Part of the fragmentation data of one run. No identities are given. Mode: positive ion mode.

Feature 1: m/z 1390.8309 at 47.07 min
(463.365 16) (512.312 38) (528.130 20)
(688.546 23) (694.528 18) (706.817 91)
(713.308 31) (793.665 73) (874.220 47)
(876.449 15) (898.619 40) (906.549 15)
(997.730 24) (1037.676 23) (1044.045 17)
(1075.820 19) (1124.036 52) (1137.766 100)
(1163.221 26) (1230.978 18) (1247.771 34)
(1261.817 32) (1307.758 33) (1311.790 26)
(1318.977 17) (1321.313 32) (1374.814 19)
(1384.270 36)

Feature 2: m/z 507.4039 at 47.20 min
(125.138 3) (207.222 6) (225.113 4)
(235.154 2) (252.941 3) (279.204 3)
(293.289 4) (377.371 3) (381.278 2)
(383.249 3) (395.322 2) (435.661 6)
(443.472 4) (447.397 9) (448.326 10)
(449.241 3) (450.155 6) (452.385 2)
(461.525 5) (462.535 6) (465.468 2)
(471.428 14) (475.541 2) (477.433 3)
(488.591 5) (489.474 100) (490.514 13)
(498.518 4)

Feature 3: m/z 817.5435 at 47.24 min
(178.978 3) (203.095 6) (219.121 100)
(470.343 2) (526.334 12) (576.412 13)
(632.327 14) (687.190 4) (688.502 37)
(742.656 4) (743.650 13) (744.485 71)
(799.676 7) (800.670 5)

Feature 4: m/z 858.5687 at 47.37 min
(110.909 5) (137.091 4) (184.073 100)
(207.998 13) (283.019 21) (327.875 4)
(379.462 4) (389.058 4) (496.381 4)
(498.901 5) (504.023 4) (535.733 4)
(576.498 9) (681.908 6) (709.442 4)
(771.497 7) (821.827 4)

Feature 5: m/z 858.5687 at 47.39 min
(184.043 79) (283.086 51) (439.158 12)
(488.007 13) (503.210 13) (538.654 13)
(597.572 12) (598.498 62) (651.709 15)
(659.678 25) (673.561 100) (699.641 14)
(709.502 19) (714.935 13) (716.499 19)
(754.913 13) (771.722 65) (773.238 14)
(798.865 73) (799.698 77) (800.685 34)
(802.695 13) (814.791 21) (816.247 13)
(840.162 25) (840.872 60) (841.762 27)
(849.740 14)

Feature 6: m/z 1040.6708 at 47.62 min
(533.392 2) (536.680 26) (545.201 3)
(554.591 2) (698.833 3) (801.259 3)
(860.646 13) (877.899 3) (878.658 6)
(900.999 3) (918.263 6) (920.445 3)
(922.844 3) (929.744 7) (930.775 3)
(955.661 8) (980.423 3) (981.276 4)
(996.852 3) (1009.933 3) (1022.702 100)
(1023.489 2)

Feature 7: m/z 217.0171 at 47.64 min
(105.049 6) (115.052 3) (124.976 3)
(128.918 15) (131.093 4) (133.170 3)
(143.050 3) (145.027 2) (155.064 74)
(157.090 100) (158.092 8) (161.129 2)
(173.056 53) (173.816 4) (174.885 22)
(175.977 6) (180.186 3) (189.200 11)
(198.128 11) (199.186 71) (200.102 6)

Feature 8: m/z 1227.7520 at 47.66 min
(452.180 41) (669.247 34) (689.680 23)
(821.514 34) (822.353 21) (830.061 21)
(844.937 19) (846.374 29) (869.318 23)
(893.293 24) (906.640 32) (955.653 33)
(957.577 33) (971.204 32) (1008.654 76)
(1063.697 97) (1066.048 68) (1069.943 61)
(1110.665 29) (1129.611 27) (1142.872 100)
(1167.799 25) (1170.622 23) (1172.067 41)
(1181.788 29) (1209.342 73) (1210.009 52)
(1210.807 32)

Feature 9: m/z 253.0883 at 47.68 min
(81.091 3) (99.120 2) (109.073 3)
(111.062 2) (115.007 3) (123.076 3)
(138.039 9) (139.128 4) (151.072 10)
(155.105 5) (163.180 3) (168.987 5)
(177.071 3) (178.126 9) (179.215 3)
(192.954 44) (195.007 58) (196.064 23)
(197.123 3) (210.991 62) (211.944 3)
(217.215 14) (218.239 5) (225.202 7)
(235.174 100) (236.264 28)

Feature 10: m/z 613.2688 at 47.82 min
(239.165 50) (327.261 26) (339.987 29)
(594.501 2) (596.114 100)

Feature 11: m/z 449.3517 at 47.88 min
(85.053 38) (86.053 14) (99.041 31)
(100.033 16) (141.081 84) (142.073 71)
(143.103 18) (148.977 72) (149.965 52)
(150.967 30) (166.991 19) (167.977 15)
(169.005 11) (287.121 3) (289.120 42)
(290.174 100) (291.153 98) (307.164 20)
(308.208 75) (309.204 78) (337.347 13)
(383.406 4) (389.385 2) (391.454 4)
(413.493 4) (430.480 8) (431.439 34)
(432.411 3)

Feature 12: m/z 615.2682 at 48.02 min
(239.228 35) (240.156 12) (241.190 13)
(327.294 20) (328.384 22) (329.279 3)
(340.021 8) (341.109 7) (342.074 21)
(596.417 6) (597.592 26) (598.259 100)

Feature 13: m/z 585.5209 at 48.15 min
(91.054 3) (93.069 3) (95.085 5)
(107.085 2) (109.101 4) (119.085 4)
(121.101 2) (123.116 2) (131.086 2)
(133.101 2) (171.116 3) (203.179 5)
(269.226 4) (287.237 5) (417.218 14)
(473.281 100) (529.343 53)

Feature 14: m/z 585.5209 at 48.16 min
(131.044 2) (157.153 3) (171.101 3)
(201.222 2) (203.161 8) (225.157 3)
(269.214 24) (271.313 3) (281.212 7)
(287.250 7) (299.357 4) (353.352 4)
(473.290 9) (525.419 2) (529.409 100)
(530.547 3) (536.219 4) (567.507 8)
(568.560 4)

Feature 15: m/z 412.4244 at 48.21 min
(122.948 4) (217.041 18) (218.058 10)
(259.310 3) (272.332 3) (293.183 3)
(295.217 5) (300.296 13) (301.185 60)
(309.994 4) (313.296 6) (325.262 4)
(327.204 4) (338.338 7) (351.370 6)
(352.338 7) (353.413 11) (354.394 7)
(355.409 4) (367.365 4) (369.322 3)
(376.392 11) (377.378 12) (382.361 3)
(392.264 3) (394.419 100) (395.333 46)
(412.427 38)

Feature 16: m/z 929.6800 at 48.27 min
(230.968 3) (286.990 100) (305.000 4)
(352.749 4) (374.809 3) (387.682 4)
(451.337 4) (463.224 4) (469.328 60)
(483.343 60) (495.465 3) (665.438 5)
(688.626 4) (697.149 3) (867.339 4)

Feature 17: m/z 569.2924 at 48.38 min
(401.106 19) (457.168 100) (513.231 15)

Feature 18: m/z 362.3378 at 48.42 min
(109.033 16) (151.027 19) (177.194 12)
(206.194 18) (221.199 14) (223.139 20)
(224.159 10) (235.158 14) (245.130 14)
(246.172 13) (250.126 15) (258.322 15)
(270.322 22) (281.068 25) (288.326 17)
(292.275 12) (302.323 16) (305.096 16)
(307.049 13) (317.201 13) (319.284 10)
(320.342 25) (326.401 21) (332.946 10)
(334.326 18) (343.425 30) (344.360 100)
(345.358 45)

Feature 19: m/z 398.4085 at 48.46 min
(181.083 4) (199.079 13) (202.106 3)
(225.116 5) (226.165 4) (240.233 4)
(243.287 3) (255.188 6) (267.151 3)
(268.243 7) (269.220 8) (293.178 3)
(294.302 4) (299.201 71) (303.275 3)
(323.203 3) (325.292 10) (335.259 6)
(338.311 7) (339.341 4) (340.299 4)
(343.209 5) (356.423 3) (362.378 9)
(363.242 9) (366.660 9) (380.356 100)
(381.405 54)

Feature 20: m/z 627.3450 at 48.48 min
(177.182 11) (203.153 7) (265.231 8)
(271.242 7) (314.955 81) (339.237 100)
(340.312 8) (341.287 59) (342.228 38)
(344.284 6) (345.284 10) (353.097 14)
(371.383 11) (393.331 7) (437.381 6)
(451.024 14) (483.523 7) (540.985 30)
(541.967 7) (567.472 11) (569.176 27)
(569.996 9) (583.539 6) (584.910 21)
(591.522 11) (608.671 28) (609.505 77)
(610.518 23)

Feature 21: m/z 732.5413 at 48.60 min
(183.967 100) (184.954 25) (185.939 14)
(714.555 4)

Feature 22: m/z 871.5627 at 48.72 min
(98.079 5) (153.132 6) (184.072 12)
(185.131 6) (187.150 7) (241.144 6)
(261.036 10) (271.237 6) (283.018 100)
(295.241 15) (313.250 26) (343.263 13)
(369.278 18) (386.850 6) (505.232 22)
(569.144 6) (589.517 19) (611.541 69)
(618.829 7) (647.843 5) (666.503 6)
(727.663 5) (770.467 11)

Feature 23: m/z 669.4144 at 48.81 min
(273.123 6) (283.243 9) (367.250 8)
(403.366 6) (405.343 9) (469.411 15)
(475.463 8) (507.474 6) (551.492 7)
(555.282 7) (556.378 9) (565.688 7)
(570.485 12) (571.576 17) (574.853 6)
(581.556 9) (588.008 10) (593.570 13)
(595.423 10) (607.504 10) (609.641 14)
(611.500 90) (613.429 6) (625.612 8)
(633.649 12) (650.700 17) (651.540 100)
(652.573 42)

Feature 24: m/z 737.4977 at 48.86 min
(184.042 45) (185.127 16) (235.166 6)
(464.441 17) (482.485 82) (483.415 100)
(537.600 7) (552.606 19) (595.617 6)
(596.671 40) (605.280 6) (613.596 8)
(623.636 7) (633.701 12) (639.669 21)
(641.553 10) (648.770 8) (649.805 8)
(652.712 8) (676.638 7) (677.724 16)
(678.696 40) (679.715 46) (701.852 11)
(702.642 10) (719.024 27) (719.778 76)
(720.539 14)

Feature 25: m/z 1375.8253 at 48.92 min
(516.364 20) (540.719 13) (567.519 11)
(617.711 16) (665.382 11) (668.521 12)
(745.190 28) (848.287 7) (853.880 13)
(889.129 11) (893.703 14) (906.545 14)
(931.808 25) (1010.550 10) (1046.800 51)
(1047.791 21) (1066.232 24) (1067.640 25)
(1121.861 29) (1137.056 12) (1186.057 29)
(1229.063 18) (1229.804 32) (1234.151 41)
(1249.887 15) (1315.640 73) (1341.228 14)
(1357.780 100)

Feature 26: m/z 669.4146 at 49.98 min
(185.066 3) (250.167 7) (338.999 3)
(340.065 2) (352.414 3) (368.371 4)
(372.355 3) (399.415 2) (415.727 2)
(459.537 3) (475.725 3) (479.844 2)
(488.531 7) (489.508 7) (507.591 10)
(530.336 2) (537.599 2) (544.624 6)
(545.578 3) (555.435 4) (571.580 4)
(593.270 2) (607.654 6) (609.642 9)
(611.490 100) (633.842 4) (651.491 26)
(652.596 9)

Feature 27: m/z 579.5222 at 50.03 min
(121.091 7) (123.068 11) (135.013 13)
(136.051 6) (137.053 11) (149.092 9)
(151.109 10) (163.163 6) (165.167 9)
(221.203 5) (222.218 8) (237.179 9)
(238.243 7) (239.191 50) (240.200 43)
(247.232 19) (248.194 18) (265.221 86)
(266.225 100) (267.250 14) (321.297 27)
(322.291 48) (323.389 22) (324.289 6)
(504.541 29) (505.539 10) (560.839 9)
(561.626 15)

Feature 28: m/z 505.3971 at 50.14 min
(193.144 3) (239.064 3) (275.095 3)
(281.213 3) (282.271 6) (299.270 5)
(311.268 4) (317.034 4) (319.277 2)
(333.330 3) (351.252 3) (359.270 2)
(411.327 3) (415.375 3) (417.320 5)
(431.412 5) (433.281 9) (445.295 9)
(447.428 8) (449.155 5) (459.504 7)
(463.421 3) (464.513 2) (469.575 10)
(486.424 6) (487.500 100) (488.466 36)
(496.755 17)

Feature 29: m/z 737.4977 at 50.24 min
(125.000 2) (184.073 100) (185.077 13)
(327.173 3) (639.439 13)

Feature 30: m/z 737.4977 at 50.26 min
(184.011 95) (185.009 15) (481.191 5)
(552.610 3) (578.850 3) (596.647 2)
(619.286 2) (639.529 100) (640.388 2)
(661.760 5) (677.696 4) (679.486 34)
(681.558 2) (701.823 3) (718.769 4)
(719.679 14) (720.699 7)

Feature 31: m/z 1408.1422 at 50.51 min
(685.638 2) (686.656 3) (703.109 5)
(703.717 80) (704.628 100) (705.610 25)
(717.632 3) (718.673 4) (886.102 5)
(886.829 49) (887.725 74) (888.665 23)

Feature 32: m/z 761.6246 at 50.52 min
(183.984 100) (184.978 14) (505.240 2)
(523.343 3) (576.526 3) (663.618 5)
(702.504 4) (703.633 9) (743.708 7)
(744.583 3) (761.631 16)

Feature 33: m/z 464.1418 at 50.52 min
(91.127 2) (95.085 2) (147.065 8)
(149.045 17) (149.062 3) (151.041 4)
(228.888 2) (229.880 2) (229.893 2)
(288.032 2) (291.847 3) (302.157 3)
(341.017 15) (342.019 13) (343.015 100)
(346.721 3) (359.029 10) (360.030 8)
(361.026 54) (405.924 3) (431.087 23)
(461.410 2)

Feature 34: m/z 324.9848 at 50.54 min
(95.090 3) (109.133 4) (121.142 3)
(122.917 7) (141.994 8) (152.967 5)
(156.117 4) (171.205 4) (194.124 3)
(197.124 5) (209.021 4) (223.215 7)
(233.258 4) (241.209 5) (251.303 10)
(261.897 4) (263.746 7) (264.975 37)
(267.255 9) (271.250 20) (275.286 3)
(279.231 5) (282.325 5) (283.207 7)
(289.275 7) (307.242 100) (308.316 9)
(317.004 6)

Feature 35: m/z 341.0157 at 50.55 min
(80.986 6) (85.028 3) (95.037 6)
(97.055 6) (108.998 6) (111.003 3)
(123.037 5) (136.992 3) (265.332 3)
(267.234 7) (285.265 14) (323.318 4)
(324.968 100) (341.015 65)

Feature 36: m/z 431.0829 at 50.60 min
(341.039 19) (342.025 23) (342.991 100)
(359.000 3) (360.035 3) (360.993 14)

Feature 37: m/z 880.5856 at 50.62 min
(184.042 21) (230.277 13) (469.568 7)
(476.513 7) (525.470 11) (527.433 11)
(538.806 10) (556.621 100) (575.564 9)
(600.515 7) (681.707 23) (697.617 35)
(710.459 12) (718.705 36) (729.544 11)
(757.850 7) (792.721 8) (793.629 71)
(794.631 26) (804.757 10) (820.760 10)
(821.720 78) (822.845 13) (846.039 25)
(846.847 7) (862.322 27) (862.945 32)
(864.058 19)

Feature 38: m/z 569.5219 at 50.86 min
(207.168 4) (230.181 4) (311.316 5)
(327.315 5) (338.301 4) (359.372 6)
(375.215 4) (409.311 4) (421.461 6)
(428.062 6) (429.138 8) (433.688 9)
(465.279 4) (471.353 6) (481.363 5)
(487.556 4) (493.178 8) (495.400 8)
(509.504 16) (511.528 34) (513.527 22)
(523.531 6) (527.391 7) (533.462 20)
(550.687 42) (551.509 100) (552.564 54)
(561.056 18)

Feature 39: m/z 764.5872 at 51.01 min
(183.994 7) (577.581 6) (578.624 8)
(579.616 32) (623.593 16) (666.541 5)
(706.606 100)

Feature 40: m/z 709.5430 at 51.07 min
(125.000 3) (184.073 100) (185.077 36)
(186.078 24) (187.081 3)

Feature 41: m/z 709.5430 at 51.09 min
(183.986 100) (184.973 37) (185.971 24)
(187.071 3)

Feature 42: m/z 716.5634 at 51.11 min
(183.962 87) (184.875 4) (397.358 2)
(536.542 14) (554.555 3) (575.620 16)
(657.650 3) (658.719 5) (698.598 100)
(699.567 10)

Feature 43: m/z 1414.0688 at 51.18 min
(706.577 85) (707.558 100) (708.549 23)
(720.615 13) (721.586 16) (722.599 4)
(889.594 5) (890.655 7) (891.732 2)
(1354.016 4) (1355.078 3)

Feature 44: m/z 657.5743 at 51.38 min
(243.191 3) (306.204 3) (397.254 3)
(452.480 2) (468.388 5) (496.548 3)
(509.321 3) (525.405 3) (539.480 3)
(555.580 4) (558.683 2) (569.517 6)
(575.532 2) (581.469 3) (583.427 6)
(585.493 4) (597.612 13) (598.944 3)
(599.579 20) (601.633 4) (611.713 3)
(612.649 3) (615.665 2) (621.953 6)
(625.703 3) (639.562 100) (640.645 14)
(646.086 3)

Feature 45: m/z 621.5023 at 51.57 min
(215.136 6) (241.168 7) (243.160 3)
(271.145 13) (279.081 5) (335.146 20)
(433.160 8) (434.313 3) (453.228 5)
(509.195 39) (549.568 16) (550.500 7)
(561.446 3) (563.595 6) (565.268 100)
(585.502 4) (602.566 5) (603.539 27)
(604.540 5)

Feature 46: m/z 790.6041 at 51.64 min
(183.997 29) (603.600 7) (604.613 10)
(605.615 81) (649.596 66) (692.554 8)
(730.634 3) (731.597 5) (732.627 100)
(733.270 2) (772.650 6)

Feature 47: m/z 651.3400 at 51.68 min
(277.245 11) (295.243 91) (321.995 51)
(341.327 5) (371.143 3) (595.355 3)
(632.728 6) (634.220 100)

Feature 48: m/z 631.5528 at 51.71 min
(145.040 12) (159.101 8) (161.047 9)
(163.056 19) (164.065 9) (173.071 8)
(175.073 12) (187.102 8) (189.092 10)
(201.103 8) (203.093 7) (215.201 8)
(267.237 21) (268.236 16) (271.219 18)
(272.224 16) (289.243 21) (290.226 27)
(327.281 8) (328.259 13) (341.338 12)
(342.306 12) (345.298 74) (346.297 100)
(347.306 20) (556.603 20) (574.675 10)
(613.650 7)

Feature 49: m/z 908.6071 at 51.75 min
(283.069 21) (287.070 7) (325.230 19)
(326.214 6) (359.362 6) (364.296 6)
(529.337 5) (530.396 7) (547.439 22)
(548.436 32) (583.723 5) (584.672 10)
(586.157 9) (625.994 4) (627.746 7)
(629.654 26) (630.729 7) (649.608 100)
(651.666 6) (667.612 4) (722.607 35)
(723.696 4) (738.549 5) (849.595 6)
(850.601 5) (872.808 4) (890.695 32)
(891.638 12)

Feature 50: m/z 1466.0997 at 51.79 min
(732.678 58) (733.650 100) (734.598 52)
(746.663 8) (747.641 13) (748.655 8)
(915.703 3) (916.723 5) (917.710 4)
(1407.074 5)

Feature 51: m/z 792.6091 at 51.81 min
(183.981 12) (607.596 8) (609.529 6)
(651.572 7) (732.772 3) (733.581 49)
(734.600 100) (754.703 4) (774.707 5)

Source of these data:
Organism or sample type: Homo sapiens
Acquired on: LTQ Orbitrap Velos
Study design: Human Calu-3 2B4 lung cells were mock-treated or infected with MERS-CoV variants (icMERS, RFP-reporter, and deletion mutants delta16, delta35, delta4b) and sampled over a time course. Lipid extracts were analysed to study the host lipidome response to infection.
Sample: material: Calu-3 2B4 cells; method: lipidomics, positive mode; treatment: MERS-CoV expressing RFP infection; time: 7 hours
Project: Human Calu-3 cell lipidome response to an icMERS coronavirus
